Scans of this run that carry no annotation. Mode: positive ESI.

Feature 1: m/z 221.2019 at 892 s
pico 113.090 intens. 1, pico 121.118 intens. 1, pico 161.175 intens. 3, pico 163.111 intens. 2, pico 175.185 intens. 2, pico 179.089 intens. 2, pico 193.192 intens. 1, pico 203.154 intens. 16, pico 204.183 intens. 3, pico 221.201 intens. 100

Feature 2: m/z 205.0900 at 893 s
pico 121.101 intens. 11, pico 135.136 intens. 15, pico 145.167 intens. 28, pico 149.085 intens. 100, pico 161.059 intens. 40, pico 163.138 intens. 20, pico 164.165 intens. 15, pico 177.148 intens. 29, pico 187.199 intens. 52, pico 187.990 intens. 5

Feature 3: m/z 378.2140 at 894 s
pico 95.998 intens. 63, pico 97.064 intens. 100, pico 123.081 intens. 79, pico 124.984 intens. 60

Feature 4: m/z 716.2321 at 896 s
pico 223.065 intens. 15, pico 237.080 intens. 57, pico 267.000 intens. 11, pico 281.052 intens. 24, pico 285.011 intens. 24, pico 299.063 intens. 17, pico 341.019 intens. 46, pico 355.071 intens. 100, pico 359.030 intens. 31, pico 429.091 intens. 16

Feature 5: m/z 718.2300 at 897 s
pico 237.080 intens. 98, pico 239.077 intens. 36, pico 281.052 intens. 28, pico 285.011 intens. 30, pico 341.018 intens. 45, pico 343.017 intens. 48, pico 355.071 intens. 88, pico 356.072 intens. 53, pico 357.069 intens. 100, pico 361.027 intens. 33

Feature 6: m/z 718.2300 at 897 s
pico 373.091 intens. 9, pico 429.058 intens. 14, pico 430.081 intens. 13, pico 431.071 intens. 33, pico 445.095 intens. 12, pico 447.107 intens. 29, pico 652.993 intens. 11, pico 668.571 intens. 24, pico 669.210 intens. 100, pico 683.194 intens. 44

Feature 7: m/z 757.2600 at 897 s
pico 497.317 intens. 29, pico 553.255 intens. 36, pico 601.730 intens. 34, pico 627.475 intens. 67, pico 671.969 intens. 40, pico 685.401 intens. 36, pico 697.382 intens. 100, pico 726.906 intens. 39, pico 739.372 intens. 50, pico 740.799 intens. 42

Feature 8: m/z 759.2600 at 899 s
pico 345.158 intens. 38, pico 415.249 intens. 52, pico 472.353 intens. 100, pico 499.144 intens. 45, pico 503.271 intens. 65, pico 570.627 intens. 40, pico 623.511 intens. 44, pico 665.349 intens. 69, pico 741.686 intens. 73, pico 742.478 intens. 99

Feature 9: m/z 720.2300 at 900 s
pico 373.113 intens. 10, pico 431.112 intens. 21, pico 432.112 intens. 12, pico 433.114 intens. 17, pico 447.230 intens. 16, pico 448.143 intens. 8, pico 449.131 intens. 17, pico 670.102 intens. 12, pico 671.165 intens. 100, pico 685.144 intens. 41

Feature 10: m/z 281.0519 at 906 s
pico 123.136 intens. 8, pico 181.215 intens. 8, pico 193.184 intens. 8, pico 207.162 intens. 8, pico 221.187 intens. 28, pico 223.226 intens. 12, pico 235.253 intens. 17, pico 245.240 intens. 20, pico 253.180 intens. 15, pico 263.144 intens. 100

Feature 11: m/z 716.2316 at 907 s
pico 223.064 intens. 14, pico 237.080 intens. 65, pico 267.000 intens. 12, pico 281.052 intens. 26, pico 285.011 intens. 26, pico 299.063 intens. 15, pico 341.019 intens. 47, pico 355.071 intens. 100, pico 359.030 intens. 31, pico 429.090 intens. 14

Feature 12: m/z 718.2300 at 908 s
pico 237.080 intens. 93, pico 239.077 intens. 28, pico 281.054 intens. 23, pico 285.011 intens. 27, pico 341.019 intens. 36, pico 343.016 intens. 35, pico 355.072 intens. 89, pico 356.071 intens. 54, pico 357.069 intens. 100, pico 361.028 intens. 32

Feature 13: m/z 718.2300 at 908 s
pico 373.062 intens. 15, pico 429.089 intens. 14, pico 430.089 intens. 10, pico 431.078 intens. 37, pico 445.112 intens. 12, pico 446.134 intens. 10, pico 447.098 intens. 23, pico 668.480 intens. 21, pico 669.177 intens. 100, pico 683.189 intens. 41

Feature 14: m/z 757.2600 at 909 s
pico 250.940 intens. 33, pico 375.208 intens. 35, pico 470.274 intens. 33, pico 607.217 intens. 28, pico 627.452 intens. 26, pico 672.260 intens. 71, pico 697.455 intens. 100, pico 699.267 intens. 53, pico 738.533 intens. 47, pico 739.375 intens. 76

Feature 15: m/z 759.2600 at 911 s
pico 437.311 intens. 23, pico 503.261 intens. 27, pico 557.166 intens. 27, pico 629.508 intens. 28, pico 671.421 intens. 28, pico 674.305 intens. 55, pico 699.298 intens. 46, pico 713.274 intens. 26, pico 723.217 intens. 24, pico 741.457 intens. 100

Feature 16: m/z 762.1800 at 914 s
pico 623.045 intens. 2, pico 639.103 intens. 3, pico 655.063 intens. 32, pico 697.088 intens. 2, pico 711.198 intens. 7, pico 726.135 intens. 2, pico 727.182 intens. 13, pico 729.130 intens. 2, pico 744.279 intens. 24, pico 745.201 intens. 100

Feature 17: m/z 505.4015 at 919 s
pico 281.061 intens. 48, pico 282.093 intens. 29, pico 283.083 intens. 100, pico 343.023 intens. 22, pico 417.100 intens. 61, pico 418.051 intens. 24, pico 487.465 intens. 23, pico 488.335 intens. 27, pico 496.721 intens. 83, pico 497.470 intens. 35

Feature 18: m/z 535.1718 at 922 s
pico 327.151 intens. 8, pico 335.193 intens. 11, pico 405.137 intens. 9, pico 461.305 intens. 8, pico 475.196 intens. 26, pico 477.264 intens. 25, pico 501.387 intens. 9, pico 517.179 intens. 100, pico 518.252 intens. 28, pico 527.164 intens. 40

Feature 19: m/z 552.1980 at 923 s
pico 467.191 intens. 17, pico 470.479 intens. 45, pico 492.158 intens. 18, pico 494.293 intens. 24, pico 507.818 intens. 14, pico 516.291 intens. 13, pico 533.710 intens. 41, pico 534.430 intens. 34, pico 535.384 intens. 100, pico 543.488 intens. 17

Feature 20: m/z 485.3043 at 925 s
pico 123.041 intens. 70, pico 164.921 intens. 50, pico 181.084 intens. 100, pico 195.099 intens. 74, pico 209.078 intens. 48, pico 223.094 intens. 54, pico 253.142 intens. 47, pico 330.179 intens. 71, pico 353.195 intens. 83, pico 425.179 intens. 47

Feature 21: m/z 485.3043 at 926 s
pico 353.254 intens. 21, pico 355.250 intens. 19, pico 359.210 intens. 20, pico 397.115 intens. 32, pico 411.163 intens. 23, pico 425.258 intens. 53, pico 427.126 intens. 46, pico 466.510 intens. 16, pico 467.342 intens. 100, pico 468.324 intens. 18

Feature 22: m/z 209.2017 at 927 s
pico 124.136 intens. 6, pico 135.168 intens. 8, pico 139.183 intens. 26, pico 149.121 intens. 32, pico 151.129 intens. 7, pico 163.201 intens. 5, pico 166.214 intens. 5, pico 167.066 intens. 33, pico 182.184 intens. 38, pico 191.121 intens. 100

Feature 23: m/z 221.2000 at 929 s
pico 109.148 intens. 7, pico 123.143 intens. 7, pico 161.073 intens. 15, pico 163.213 intens. 11, pico 165.081 intens. 14, pico 175.162 intens. 22, pico 179.164 intens. 11, pico 193.148 intens. 12, pico 203.152 intens. 100, pico 204.220 intens. 19

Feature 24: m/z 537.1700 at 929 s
pico 363.212 intens. 14, pico 449.307 intens. 23, pico 477.143 intens. 87, pico 479.089 intens. 79, pico 493.136 intens. 15, pico 501.237 intens. 27, pico 504.221 intens. 16, pico 518.761 intens. 40, pico 519.388 intens. 100, pico 520.275 intens. 74

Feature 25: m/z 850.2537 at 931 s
pico 149.045 intens. 15, pico 223.065 intens. 21, pico 225.044 intens. 15, pico 267.000 intens. 16, pico 281.052 intens. 36, pico 285.011 intens. 40, pico 299.063 intens. 23, pico 341.019 intens. 41, pico 355.071 intens. 100, pico 359.030 intens. 30

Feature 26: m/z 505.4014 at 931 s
pico 281.063 intens. 55, pico 281.959 intens. 41, pico 283.048 intens. 60, pico 416.091 intens. 50, pico 417.181 intens. 53, pico 445.208 intens. 55, pico 446.444 intens. 40, pico 487.388 intens. 100, pico 488.352 intens. 44, pico 496.821 intens. 97

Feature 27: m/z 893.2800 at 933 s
pico 299.853 intens. 42, pico 387.089 intens. 33, pico 449.132 intens. 84, pico 463.341 intens. 49, pico 557.162 intens. 33, pico 563.211 intens. 32, pico 625.780 intens. 38, pico 808.159 intens. 100, pico 808.868 intens. 35, pico 875.740 intens. 39

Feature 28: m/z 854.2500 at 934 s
pico 355.071 intens. 5, pico 356.034 intens. 6, pico 357.048 intens. 12, pico 358.149 intens. 6, pico 373.051 intens. 6, pico 431.168 intens. 5, pico 447.091 intens. 7, pico 505.164 intens. 6, pico 817.306 intens. 4, pico 819.072 intens. 100

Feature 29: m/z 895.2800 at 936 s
pico 463.270 intens. 58, pico 746.200 intens. 58, pico 775.283 intens. 47, pico 811.152 intens. 99, pico 819.507 intens. 43, pico 835.417 intens. 54, pico 837.017 intens. 85, pico 851.262 intens. 100, pico 877.837 intens. 51, pico 886.245 intens. 38

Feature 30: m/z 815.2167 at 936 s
pico 543.227 intens. 23, pico 665.215 intens. 21, pico 685.463 intens. 32, pico 730.092 intens. 30, pico 755.528 intens. 35, pico 757.110 intens. 19, pico 769.850 intens. 30, pico 771.193 intens. 21, pico 779.105 intens. 20, pico 797.452 intens. 100

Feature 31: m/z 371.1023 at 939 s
pico 136.968 intens. 1, pico 149.045 intens. 6, pico 185.825 intens. 1, pico 267.000 intens. 54, pico 268.979 intens. 4, pico 281.053 intens. 7, pico 285.011 intens. 100, pico 299.062 intens. 6, pico 339.040 intens. 4, pico 355.071 intens. 78

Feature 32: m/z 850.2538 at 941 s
pico 149.046 intens. 17, pico 225.044 intens. 8, pico 266.999 intens. 16, pico 281.052 intens. 22, pico 285.011 intens. 34, pico 299.063 intens. 13, pico 341.020 intens. 35, pico 355.071 intens. 100, pico 359.030 intens. 28, pico 429.092 intens. 10

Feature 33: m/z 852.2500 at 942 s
pico 355.012 intens. 14, pico 356.092 intens. 6, pico 357.052 intens. 12, pico 371.229 intens. 6, pico 445.149 intens. 5, pico 447.054 intens. 6, pico 505.121 intens. 8, pico 579.187 intens. 6, pico 815.950 intens. 11, pico 817.134 intens. 100

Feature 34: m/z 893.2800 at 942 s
pico 447.088 intens. 40, pico 449.137 intens. 86, pico 449.821 intens. 27, pico 743.096 intens. 25, pico 777.415 intens. 26, pico 829.965 intens. 100, pico 833.437 intens. 32, pico 849.374 intens. 55, pico 855.134 intens. 23, pico 856.816 intens. 24

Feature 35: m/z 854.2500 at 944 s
pico 355.127 intens. 5, pico 356.183 intens. 7, pico 357.097 intens. 15, pico 358.328 intens. 5, pico 373.178 intens. 8, pico 431.158 intens. 5, pico 447.200 intens. 6, pico 817.650 intens. 11, pico 819.099 intens. 100, pico 837.537 intens. 5

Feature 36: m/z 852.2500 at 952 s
pico 355.120 intens. 17, pico 356.137 intens. 10, pico 357.027 intens. 14, pico 371.150 intens. 10, pico 445.200 intens. 8, pico 447.232 intens. 10, pico 579.154 intens. 10, pico 767.117 intens. 7, pico 816.200 intens. 16, pico 817.211 intens. 100

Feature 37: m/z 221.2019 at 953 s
pico 109.133 intens. 6, pico 161.092 intens. 20, pico 162.074 intens. 10, pico 163.147 intens. 9, pico 165.189 intens. 16, pico 175.205 intens. 20, pico 179.195 intens. 9, pico 193.221 intens. 10, pico 203.229 intens. 100, pico 204.025 intens. 11

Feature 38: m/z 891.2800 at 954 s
pico 324.740 intens. 40, pico 741.192 intens. 32, pico 761.625 intens. 36, pico 806.158 intens. 54, pico 830.988 intens. 47, pico 831.702 intens. 30, pico 833.170 intens. 47, pico 847.591 intens. 39, pico 872.845 intens. 100, pico 873.562 intens. 40

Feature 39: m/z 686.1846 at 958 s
pico 223.064 intens. 59, pico 225.044 intens. 16, pico 267.000 intens. 8, pico 281.052 intens. 57, pico 285.011 intens. 16, pico 299.063 intens. 37, pico 341.019 intens. 13, pico 355.071 intens. 100, pico 359.030 intens. 10, pico 429.090 intens. 18

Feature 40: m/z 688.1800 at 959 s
pico 223.065 intens. 89, pico 281.052 intens. 61, pico 282.053 intens. 28, pico 283.050 intens. 41, pico 299.062 intens. 43, pico 301.061 intens. 28, pico 355.071 intens. 88, pico 356.072 intens. 48, pico 357.069 intens. 100, pico 431.088 intens. 27

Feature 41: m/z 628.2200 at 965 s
pico 357.084 intens. 10, pico 371.128 intens. 60, pico 372.108 intens. 37, pico 373.119 intens. 100, pico 445.103 intens. 11, pico 446.160 intens. 11, pico 447.112 intens. 50, pico 521.162 intens. 13, pico 610.532 intens. 6, pico 611.575 intens. 13

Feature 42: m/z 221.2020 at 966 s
pico 109.138 intens. 8, pico 123.129 intens. 7, pico 161.111 intens. 17, pico 163.130 intens. 11, pico 165.176 intens. 14, pico 175.217 intens. 37, pico 179.183 intens. 33, pico 193.249 intens. 7, pico 203.121 intens. 100, pico 204.104 intens. 22

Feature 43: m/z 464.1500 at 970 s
pico 149.046 intens. 26, pico 151.043 intens. 7, pico 326.990 intens. 6, pico 341.016 intens. 15, pico 342.019 intens. 15, pico 343.017 intens. 100, pico 359.030 intens. 16, pico 360.032 intens. 12, pico 361.028 intens. 81, pico 431.088 intens. 40

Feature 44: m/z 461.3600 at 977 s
pico 99.095 intens. 40, pico 113.139 intens. 7, pico 141.148 intens. 82, pico 155.196 intens. 60, pico 287.843 intens. 5, pico 289.141 intens. 100, pico 303.105 intens. 72, pico 307.263 intens. 33, pico 321.209 intens. 29, pico 445.090 intens. 7

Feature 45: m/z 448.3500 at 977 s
pico 99.137 intens. 6, pico 141.125 intens. 30, pico 142.149 intens. 12, pico 149.097 intens. 2, pico 289.127 intens. 23, pico 290.170 intens. 35, pico 307.191 intens. 4, pico 308.234 intens. 9, pico 431.315 intens. 7, pico 432.142 intens. 100

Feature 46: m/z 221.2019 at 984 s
pico 123.124 intens. 16, pico 125.085 intens. 7, pico 161.194 intens. 20, pico 163.123 intens. 18, pico 165.115 intens. 9, pico 175.160 intens. 22, pico 179.193 intens. 26, pico 193.230 intens. 15, pico 203.184 intens. 100, pico 204.166 intens. 17

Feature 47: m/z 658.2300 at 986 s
pico 163.061 intens. 7, pico 165.058 intens. 1, pico 181.072 intens. 1, pico 237.080 intens. 100, pico 238.081 intens. 31, pico 239.077 intens. 41, pico 311.099 intens. 5, pico 312.100 intens. 2, pico 313.097 intens. 4

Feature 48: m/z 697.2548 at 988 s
pico 523.204 intens. 27, pico 535.190 intens. 28, pico 567.297 intens. 28, pico 609.043 intens. 100, pico 610.022 intens. 32, pico 637.393 intens. 76, pico 639.537 intens. 37, pico 653.268 intens. 31, pico 679.551 intens. 89, pico 680.529 intens. 45

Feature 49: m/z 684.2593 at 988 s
pico 149.046 intens. 6, pico 221.085 intens. 16, pico 223.065 intens. 11, pico 266.999 intens. 5, pico 281.052 intens. 15, pico 285.011 intens. 20, pico 299.064 intens. 10, pico 341.019 intens. 17, pico 355.071 intens. 100, pico 359.031 intens. 11

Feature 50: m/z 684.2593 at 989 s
pico 223.089 intens. 4, pico 355.046 intens. 26, pico 371.043 intens. 12, pico 429.145 intens. 3, pico 445.075 intens. 7, pico 569.429 intens. 2, pico 577.117 intens. 4, pico 591.460 intens. 3, pico 593.093 intens. 100, pico 667.624 intens. 8

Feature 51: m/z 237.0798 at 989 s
pico 97.074 intens. 7, pico 104.072 intens. 22, pico 105.112 intens. 7, pico 109.135 intens. 9, pico 138.164 intens. 13, pico 177.112 intens. 14, pico 179.204 intens. 20, pico 195.142 intens. 9, pico 219.168 intens. 100, pico 220.213 intens. 14

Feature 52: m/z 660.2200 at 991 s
pico 163.061 intens. 8, pico 165.058 intens. 4, pico 237.080 intens. 89, pico 238.081 intens. 46, pico 239.077 intens. 100, pico 240.078 intens. 19, pico 241.073 intens. 12, pico 311.100 intens. 3, pico 312.100 intens. 3, pico 313.097 intens. 7

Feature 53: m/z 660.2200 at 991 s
pico 237.043 intens. 4, pico 238.109 intens. 3, pico 239.070 intens. 5, pico 240.102 intens. 2, pico 241.123 intens. 1, pico 609.223 intens. 2, pico 610.562 intens. 14, pico 611.222 intens. 100, pico 611.988 intens. 1

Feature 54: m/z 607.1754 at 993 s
pico 149.045 intens. 18, pico 163.061 intens. 100, pico 181.072 intens. 18, pico 221.085 intens. 10, pico 225.044 intens. 20, pico 237.080 intens. 61, pico 281.052 intens. 31, pico 299.063 intens. 22, pico 311.099 intens. 22, pico 495.267 intens. 10

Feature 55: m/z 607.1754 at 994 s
pico 133.010 intens. 6, pico 149.047 intens. 4, pico 162.966 intens. 79, pico 206.995 intens. 4, pico 237.045 intens. 100, pico 311.088 intens. 82, pico 385.082 intens. 85, pico 547.356 intens. 7, pico 551.303 intens. 44, pico 589.418 intens. 7

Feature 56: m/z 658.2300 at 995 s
pico 163.061 intens. 6, pico 181.072 intens. 1, pico 237.080 intens. 100, pico 238.081 intens. 30, pico 239.077 intens. 39, pico 311.099 intens. 5, pico 312.100 intens. 2, pico 313.096 intens. 5

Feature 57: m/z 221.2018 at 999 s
pico 133.093 intens. 11, pico 136.118 intens. 8, pico 147.088 intens. 17, pico 161.169 intens. 23, pico 163.091 intens. 14, pico 165.137 intens. 17, pico 177.121 intens. 7, pico 179.142 intens. 15, pico 203.121 intens. 100, pico 204.163 intens. 13

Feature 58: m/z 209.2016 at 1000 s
pico 100.117 intens. 12, pico 139.138 intens. 26, pico 149.054 intens. 40, pico 151.165 intens. 8, pico 152.126 intens. 28, pico 153.188 intens. 13, pico 167.090 intens. 36, pico 182.207 intens. 29, pico 191.109 intens. 100, pico 192.145 intens. 17

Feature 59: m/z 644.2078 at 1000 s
pico 133.086 intens. 2, pico 237.080 intens. 100, pico 281.051 intens. 2, pico 299.064 intens. 1, pico 311.100 intens. 4, pico 483.339 intens. 1

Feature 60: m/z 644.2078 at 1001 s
pico 207.115 intens. 5, pico 237.058 intens. 100, pico 311.184 intens. 18, pico 371.093 intens. 9, pico 385.213 intens. 4, pico 459.284 intens. 9, pico 544.429 intens. 4, pico 559.165 intens. 8, pico 626.868 intens. 17, pico 627.493 intens. 27

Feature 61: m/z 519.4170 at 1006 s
pico 313.268 intens. 16, pico 327.187 intens. 18, pico 443.336 intens. 18, pico 459.386 intens. 50, pico 461.189 intens. 45, pico 483.405 intens. 15, pico 484.260 intens. 19, pico 501.284 intens. 100, pico 502.270 intens. 20, pico 510.660 intens. 17

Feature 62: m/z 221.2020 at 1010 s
pico 95.095 intens. 6, pico 111.105 intens. 8, pico 113.053 intens. 12, pico 159.127 intens. 10, pico 161.175 intens. 10, pico 163.158 intens. 14, pico 165.149 intens. 10, pico 179.176 intens. 23, pico 203.185 intens. 100, pico 204.129 intens. 7

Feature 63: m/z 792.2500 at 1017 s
pico 371.189 intens. 6, pico 429.177 intens. 6, pico 431.105 intens. 12, pico 447.205 intens. 9, pico 503.141 intens. 12, pico 504.188 intens. 12, pico 505.124 intens. 27, pico 521.230 intens. 7, pico 743.102 intens. 100, pico 757.282 intens. 22

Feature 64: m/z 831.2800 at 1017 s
pico 413.252 intens. 23, pico 439.530 intens. 46, pico 656.192 intens. 23, pico 727.688 intens. 30, pico 749.196 intens. 26, pico 768.323 intens. 23, pico 771.405 intens. 40, pico 773.120 intens. 28, pico 797.736 intens. 29, pico 813.601 intens. 100

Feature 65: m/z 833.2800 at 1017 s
pico 353.320 intens. 53, pico 373.189 intens. 64, pico 459.206 intens. 52, pico 485.659 intens. 85, pico 499.450 intens. 58, pico 739.168 intens. 58, pico 773.241 intens. 89, pico 789.336 intens. 100, pico 805.227 intens. 69, pico 815.624 intens. 86

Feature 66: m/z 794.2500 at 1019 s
pico 357.140 intens. 5, pico 431.032 intens. 7, pico 432.137 intens. 6, pico 433.103 intens. 5, pico 505.149 intens. 15, pico 506.151 intens. 12, pico 507.133 intens. 17, pico 743.678 intens. 9, pico 745.126 intens. 100, pico 759.198 intens. 24

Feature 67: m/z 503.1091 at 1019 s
pico 147.066 intens. 29, pico 149.046 intens. 90, pico 221.085 intens. 26, pico 281.052 intens. 100, pico 299.063 intens. 66, pico 326.967 intens. 28, pico 341.019 intens. 21, pico 344.978 intens. 33, pico 359.030 intens. 13, pico 415.039 intens. 46

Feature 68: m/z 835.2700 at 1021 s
pico 388.166 intens. 36, pico 487.089 intens. 28, pico 501.192 intens. 34, pico 553.235 intens. 31, pico 761.526 intens. 37, pico 772.286 intens. 47, pico 773.497 intens. 35, pico 775.507 intens. 45, pico 777.273 intens. 37, pico 817.521 intens. 100

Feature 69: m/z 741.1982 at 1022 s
pico 281.141 intens. 30, pico 429.210 intens. 69, pico 503.107 intens. 100, pico 549.112 intens. 39, pico 637.164 intens. 53, pico 679.335 intens. 29, pico 681.340 intens. 40, pico 683.493 intens. 46, pico 723.454 intens. 80, pico 724.487 intens. 59

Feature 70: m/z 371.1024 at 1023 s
pico 91.057 intens. 2, pico 133.085 intens. 2, pico 149.046 intens. 7, pico 267.000 intens. 54, pico 268.980 intens. 3, pico 281.052 intens. 9, pico 285.011 intens. 100, pico 299.063 intens. 6, pico 339.042 intens. 2, pico 355.071 intens. 78

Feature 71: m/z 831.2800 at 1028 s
pico 427.322 intens. 27, pico 483.302 intens. 34, pico 497.486 intens. 29, pico 557.399 intens. 47, pico 672.522 intens. 24, pico 743.240 intens. 24, pico 746.402 intens. 43, pico 801.596 intens. 35, pico 813.548 intens. 100, pico 814.686 intens. 22

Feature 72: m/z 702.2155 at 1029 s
pico 503.388 intens. 28, pico 570.443 intens. 11, pico 579.184 intens. 11, pico 595.079 intens. 100, pico 617.092 intens. 20, pico 643.904 intens. 9, pico 667.391 intens. 29, pico 683.625 intens. 18, pico 684.712 intens. 35, pico 685.662 intens. 89

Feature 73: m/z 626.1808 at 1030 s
pico 149.046 intens. 27, pico 163.061 intens. 16, pico 221.086 intens. 8, pico 237.081 intens. 31, pico 281.052 intens. 7, pico 285.011 intens. 6, pico 400.986 intens. 100, pico 416.984 intens. 10, pico 418.996 intens. 28, pico 489.060 intens. 6

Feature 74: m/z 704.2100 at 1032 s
pico 581.245 intens. 15, pico 595.107 intens. 26, pico 597.002 intens. 100, pico 622.915 intens. 15, pico 645.799 intens. 16, pico 669.107 intens. 37, pico 685.885 intens. 41, pico 686.680 intens. 59, pico 687.559 intens. 17, pico 695.225 intens. 46

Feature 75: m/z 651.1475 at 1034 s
pico 147.066 intens. 22, pico 149.046 intens. 78, pico 221.085 intens. 100, pico 225.044 intens. 29, pico 239.096 intens. 26, pico 341.019 intens. 31, pico 355.072 intens. 27, pico 359.031 intens. 23, pico 400.986 intens. 65, pico 475.005 intens. 31

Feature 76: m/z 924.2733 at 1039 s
pico 149.045 intens. 15, pico 223.065 intens. 12, pico 267.000 intens. 18, pico 281.052 intens. 31, pico 285.011 intens. 37, pico 299.063 intens. 22, pico 341.019 intens. 48, pico 355.071 intens. 100, pico 359.030 intens. 32, pico 429.090 intens. 14

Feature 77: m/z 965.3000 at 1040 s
pico 407.265 intens. 82, pico 623.194 intens. 74, pico 741.213 intens. 84, pico 795.382 intens. 88, pico 879.269 intens. 100, pico 899.297 intens. 96, pico 902.639 intens. 91, pico 907.086 intens. 91, pico 919.951 intens. 62, pico 947.653 intens. 87

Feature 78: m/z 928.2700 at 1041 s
pico 149.045 intens. 32, pico 281.052 intens. 26, pico 285.011 intens. 48, pico 287.008 intens. 27, pico 343.017 intens. 54, pico 355.072 intens. 79, pico 356.073 intens. 46, pico 357.070 intens. 100, pico 358.068 intens. 37, pico 359.062 intens. 27

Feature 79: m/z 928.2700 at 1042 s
pico 355.096 intens. 8, pico 357.107 intens. 14, pico 373.200 intens. 12, pico 429.217 intens. 11, pico 430.131 intens. 11, pico 431.082 intens. 22, pico 433.148 intens. 10, pico 447.258 intens. 10, pico 892.476 intens. 35, pico 893.310 intens. 100

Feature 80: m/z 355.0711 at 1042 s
pico 267.057 intens. 100, pico 269.023 intens. 10, pico 285.026 intens. 29, pico 337.276 intens. 2, pico 339.075 intens. 7

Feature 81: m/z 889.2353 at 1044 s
pico 355.149 intens. 38, pico 429.229 intens. 100, pico 635.693 intens. 17, pico 644.817 intens. 20, pico 671.379 intens. 15, pico 719.555 intens. 18, pico 804.034 intens. 16, pico 804.749 intens. 27, pico 847.202 intens. 16, pico 871.214 intens. 23

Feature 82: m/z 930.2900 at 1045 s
pico 431.202 intens. 1, pico 432.218 intens. 1, pico 433.220 intens. 1, pico 895.133 intens. 5, pico 930.284 intens. 100

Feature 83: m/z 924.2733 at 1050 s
pico 149.045 intens. 13, pico 223.065 intens. 10, pico 225.044 intens. 11, pico 267.001 intens. 15, pico 281.052 intens. 25, pico 285.011 intens. 24, pico 299.062 intens. 17, pico 341.019 intens. 42, pico 355.071 intens. 100, pico 359.030 intens. 25

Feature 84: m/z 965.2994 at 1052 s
pico 502.583 intens. 35, pico 542.421 intens. 50, pico 711.321 intens. 38, pico 783.454 intens. 57, pico 890.798 intens. 37, pico 912.960 intens. 57, pico 935.884 intens. 52, pico 947.094 intens. 90, pico 947.905 intens. 100, pico 948.804 intens. 49

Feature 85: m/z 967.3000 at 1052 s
pico 519.442 intens. 28, pico 603.676 intens. 40, pico 763.221 intens. 34, pico 779.143 intens. 28, pico 882.381 intens. 41, pico 885.295 intens. 35, pico 936.678 intens. 68, pico 948.740 intens. 42, pico 950.051 intens. 30, pico 958.176 intens. 100

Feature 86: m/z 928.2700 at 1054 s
pico 355.072 intens. 7, pico 356.118 intens. 8, pico 357.150 intens. 9, pico 358.081 intens. 6, pico 373.104 intens. 5, pico 429.114 intens. 7, pico 431.151 intens. 18, pico 432.135 intens. 6, pico 433.166 intens. 7, pico 893.096 intens. 100

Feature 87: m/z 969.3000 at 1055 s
pico 811.206 intens. 23, pico 819.305 intens. 36, pico 884.210 intens. 100, pico 885.011 intens. 30, pico 909.626 intens. 26, pico 911.182 intens. 31, pico 925.049 intens. 31, pico 943.539 intens. 23, pico 950.967 intens. 50, pico 951.938 intens. 64

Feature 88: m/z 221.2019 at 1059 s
pico 109.109 intens. 7, pico 113.155 intens. 7, pico 133.164 intens. 5, pico 137.127 intens. 7, pico 161.141 intens. 9, pico 163.170 intens. 12, pico 179.205 intens. 14, pico 193.116 intens. 9, pico 203.089 intens. 100, pico 204.180 intens. 16

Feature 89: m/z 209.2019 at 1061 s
pico 124.166 intens. 11, pico 135.064 intens. 6, pico 139.165 intens. 23, pico 149.054 intens. 39, pico 151.153 intens. 9, pico 152.171 intens. 33, pico 153.176 intens. 10, pico 167.152 intens. 34, pico 181.157 intens. 7, pico 191.069 intens. 100

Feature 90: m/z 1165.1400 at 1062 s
pico 1026.082 intens. 24, pico 1042.124 intens. 24, pico 1057.164 intens. 16, pico 1058.182 intens. 91, pico 1100.183 intens. 41, pico 1114.206 intens. 91, pico 1116.219 intens. 16, pico 1129.978 intens. 100, pico 1130.723 intens. 20, pico 1148.036 intens. 57

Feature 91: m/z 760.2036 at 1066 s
pico 223.065 intens. 43, pico 225.044 intens. 16, pico 267.000 intens. 12, pico 281.052 intens. 47, pico 285.011 intens. 26, pico 299.063 intens. 30, pico 341.019 intens. 16, pico 355.071 intens. 100, pico 359.030 intens. 11, pico 429.090 intens. 11

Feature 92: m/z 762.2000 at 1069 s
pico 223.065 intens. 63, pico 225.046 intens. 24, pico 281.052 intens. 61, pico 282.053 intens. 24, pico 283.049 intens. 29, pico 285.011 intens. 32, pico 299.062 intens. 38, pico 355.071 intens. 100, pico 356.072 intens. 50, pico 357.069 intens. 92

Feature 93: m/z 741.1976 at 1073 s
pico 147.066 intens. 30, pico 149.046 intens. 94, pico 221.085 intens. 100, pico 225.044 intens. 35, pico 239.096 intens. 27, pico 281.052 intens. 21, pico 341.019 intens. 31, pico 359.031 intens. 16, pico 460.954 intens. 46, pico 475.006 intens. 22

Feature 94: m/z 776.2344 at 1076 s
pico 371.142 intens. 21, pico 372.145 intens. 34, pico 373.056 intens. 82, pico 374.060 intens. 30, pico 375.239 intens. 27, pico 591.502 intens. 21, pico 691.231 intens. 32, pico 716.000 intens. 29, pico 758.379 intens. 29, pico 759.621 intens. 100

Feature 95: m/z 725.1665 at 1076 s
pico 147.066 intens. 25, pico 149.045 intens. 87, pico 221.085 intens. 100, pico 225.044 intens. 34, pico 239.096 intens. 31, pico 281.052 intens. 26, pico 341.019 intens. 31, pico 359.029 intens. 19, pico 460.953 intens. 52, pico 475.005 intens. 28

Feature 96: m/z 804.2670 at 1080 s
pico 281.134 intens. 7, pico 355.207 intens. 8, pico 371.139 intens. 10, pico 429.101 intens. 16, pico 445.212 intens. 11, pico 503.141 intens. 40, pico 519.113 intens. 7, pico 739.696 intens. 4, pico 741.178 intens. 100, pico 769.429 intens. 3

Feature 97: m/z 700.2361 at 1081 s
pico 223.064 intens. 19, pico 225.044 intens. 7, pico 267.000 intens. 11, pico 281.052 intens. 30, pico 285.011 intens. 25, pico 299.063 intens. 22, pico 341.019 intens. 28, pico 355.071 intens. 100, pico 359.030 intens. 21, pico 429.091 intens. 9

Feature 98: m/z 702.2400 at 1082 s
pico 223.065 intens. 29, pico 281.052 intens. 34, pico 285.011 intens. 26, pico 299.063 intens. 20, pico 341.019 intens. 21, pico 343.016 intens. 22, pico 355.071 intens. 91, pico 356.072 intens. 54, pico 357.069 intens. 100, pico 361.028 intens. 19

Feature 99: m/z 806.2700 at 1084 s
pico 371.255 intens. 5, pico 429.121 intens. 5, pico 431.151 intens. 6, pico 503.115 intens. 9, pico 504.171 intens. 8, pico 505.224 intens. 23, pico 741.802 intens. 10, pico 743.127 intens. 100, pico 746.116 intens. 5, pico 788.129 intens. 6

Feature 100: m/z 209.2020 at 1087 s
pico 113.135 intens. 6, pico 124.156 intens. 9, pico 135.141 intens. 7, pico 149.092 intens. 59, pico 151.164 intens. 14, pico 153.174 intens. 15, pico 163.191 intens. 9, pico 166.974 intens. 47, pico 181.084 intens. 4, pico 191.106 intens. 100

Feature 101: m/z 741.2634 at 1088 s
pico 95.946 intens. 75, pico 154.811 intens. 60, pico 162.870 intens. 78, pico 189.813 intens. 78, pico 207.049 intens. 74, pico 218.227 intens. 68, pico 240.180 intens. 80, pico 397.668 intens. 85, pico 603.844 intens. 100, pico 722.646 intens. 83

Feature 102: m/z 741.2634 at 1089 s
pico 599.634 intens. 46, pico 656.090 intens. 39, pico 657.078 intens. 43, pico 681.225 intens. 62, pico 682.299 intens. 62, pico 683.293 intens. 52, pico 722.699 intens. 54, pico 723.610 intens. 100, pico 724.734 intens. 58, pico 725.343 intens. 47

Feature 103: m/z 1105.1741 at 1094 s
pico 808.653 intens. 3, pico 952.955 intens. 3, pico 956.342 intens. 3, pico 967.036 intens. 5, pico 983.132 intens. 3, pico 1041.098 intens. 7, pico 1055.047 intens. 25, pico 1071.031 intens. 100, pico 1072.067 intens. 5, pico 1089.003 intens. 7

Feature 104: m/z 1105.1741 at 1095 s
pico 951.421 intens. 5, pico 952.236 intens. 8, pico 966.136 intens. 10, pico 982.209 intens. 5, pico 998.331 intens. 5, pico 1040.273 intens. 15, pico 1054.260 intens. 60, pico 1069.117 intens. 10, pico 1070.250 intens. 100, pico 1087.371 intens. 4

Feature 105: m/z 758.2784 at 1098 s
pico 149.046 intens. 14, pico 223.065 intens. 16, pico 267.000 intens. 13, pico 281.052 intens. 27, pico 285.011 intens. 25, pico 299.063 intens. 19, pico 341.019 intens. 65, pico 355.071 intens. 100, pico 359.030 intens. 46, pico 429.090 intens. 20

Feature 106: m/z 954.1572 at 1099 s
pico 149.045 intens. 67, pico 221.085 intens. 25, pico 400.986 intens. 33, pico 460.953 intens. 39, pico 534.972 intens. 39, pico 594.939 intens. 54, pico 654.906 intens. 46, pico 668.957 intens. 20, pico 728.925 intens. 100, pico 742.978 intens. 22

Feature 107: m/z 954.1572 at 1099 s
pico 743.085 intens. 1, pico 817.100 intens. 7, pico 831.208 intens. 7, pico 847.079 intens. 3, pico 905.117 intens. 100, pico 919.172 intens. 8, pico 921.076 intens. 31, pico 921.918 intens. 1, pico 923.084 intens. 1, pico 937.084 intens. 13

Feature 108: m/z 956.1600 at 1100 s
pico 149.045 intens. 75, pico 221.085 intens. 26, pico 400.986 intens. 26, pico 460.953 intens. 21, pico 536.972 intens. 22, pico 596.938 intens. 40, pico 656.905 intens. 42, pico 729.922 intens. 21, pico 730.924 intens. 100, pico 744.977 intens. 29

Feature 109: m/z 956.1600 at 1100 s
pico 819.099 intens. 6, pico 832.199 intens. 2, pico 833.125 intens. 7, pico 849.168 intens. 3, pico 906.344 intens. 10, pico 907.166 intens. 100, pico 921.218 intens. 12, pico 923.066 intens. 33, pico 937.964 intens. 2, pico 939.117 intens. 17

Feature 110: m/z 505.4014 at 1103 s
pico 147.066 intens. 27, pico 149.046 intens. 100, pico 151.042 intens. 31, pico 281.052 intens. 50, pico 283.050 intens. 58, pico 299.063 intens. 31, pico 301.060 intens. 37, pico 328.964 intens. 28, pico 346.977 intens. 32, pico 417.036 intens. 59

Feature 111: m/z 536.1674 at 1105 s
pico 147.066 intens. 13, pico 149.046 intens. 47, pico 221.086 intens. 14, pico 281.053 intens. 100, pico 299.063 intens. 67, pico 326.968 intens. 12, pico 341.020 intens. 16, pico 344.978 intens. 17, pico 359.031 intens. 11, pico 415.039 intens. 52

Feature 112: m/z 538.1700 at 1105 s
pico 147.066 intens. 24, pico 149.045 intens. 82, pico 151.042 intens. 22, pico 281.052 intens. 95, pico 282.053 intens. 43, pico 283.049 intens. 100, pico 299.063 intens. 61, pico 300.063 intens. 31, pico 301.060 intens. 73, pico 417.036 intens. 91

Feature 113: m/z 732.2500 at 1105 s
pico 163.061 intens. 4, pico 207.069 intens. 1, pico 223.065 intens. 1, pico 237.080 intens. 100, pico 238.081 intens. 29, pico 239.077 intens. 31, pico 311.099 intens. 4, pico 312.099 intens. 2, pico 313.096 intens. 2

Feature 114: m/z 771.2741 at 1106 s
pico 469.425 intens. 18, pico 583.057 intens. 17, pico 611.318 intens. 20, pico 641.508 intens. 34, pico 683.228 intens. 49, pico 686.452 intens. 22, pico 711.478 intens. 50, pico 713.275 intens. 33, pico 727.547 intens. 60, pico 753.269 intens. 100

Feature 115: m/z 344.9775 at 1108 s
pico 137.175 intens. 13, pico 235.157 intens. 12, pico 257.268 intens. 24, pico 271.144 intens. 47, pico 303.364 intens. 30, pico 305.851 intens. 11, pico 309.303 intens. 37, pico 325.755 intens. 10, pico 327.275 intens. 100, pico 328.319 intens. 26

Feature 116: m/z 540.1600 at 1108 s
pico 149.046 intens. 56, pico 151.042 intens. 41, pico 281.052 intens. 27, pico 283.050 intens. 100, pico 284.050 intens. 38, pico 285.047 intens. 41, pico 301.060 intens. 69, pico 303.058 intens. 27, pico 417.036 intens. 29, pico 419.035 intens. 66

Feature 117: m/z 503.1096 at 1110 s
pico 147.066 intens. 29, pico 149.046 intens. 100, pico 221.085 intens. 28, pico 281.052 intens. 95, pico 299.063 intens. 61, pico 326.967 intens. 30, pico 341.019 intens. 24, pico 344.978 intens. 39, pico 359.030 intens. 16, pico 415.039 intens. 52

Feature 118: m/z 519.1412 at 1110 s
pico 147.066 intens. 16, pico 149.045 intens. 56, pico 221.085 intens. 13, pico 281.052 intens. 100, pico 299.063 intens. 69, pico 326.967 intens. 15, pico 341.019 intens. 14, pico 344.978 intens. 25, pico 359.031 intens. 10, pico 415.039 intens. 24

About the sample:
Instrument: LTQ Velos ETD
Study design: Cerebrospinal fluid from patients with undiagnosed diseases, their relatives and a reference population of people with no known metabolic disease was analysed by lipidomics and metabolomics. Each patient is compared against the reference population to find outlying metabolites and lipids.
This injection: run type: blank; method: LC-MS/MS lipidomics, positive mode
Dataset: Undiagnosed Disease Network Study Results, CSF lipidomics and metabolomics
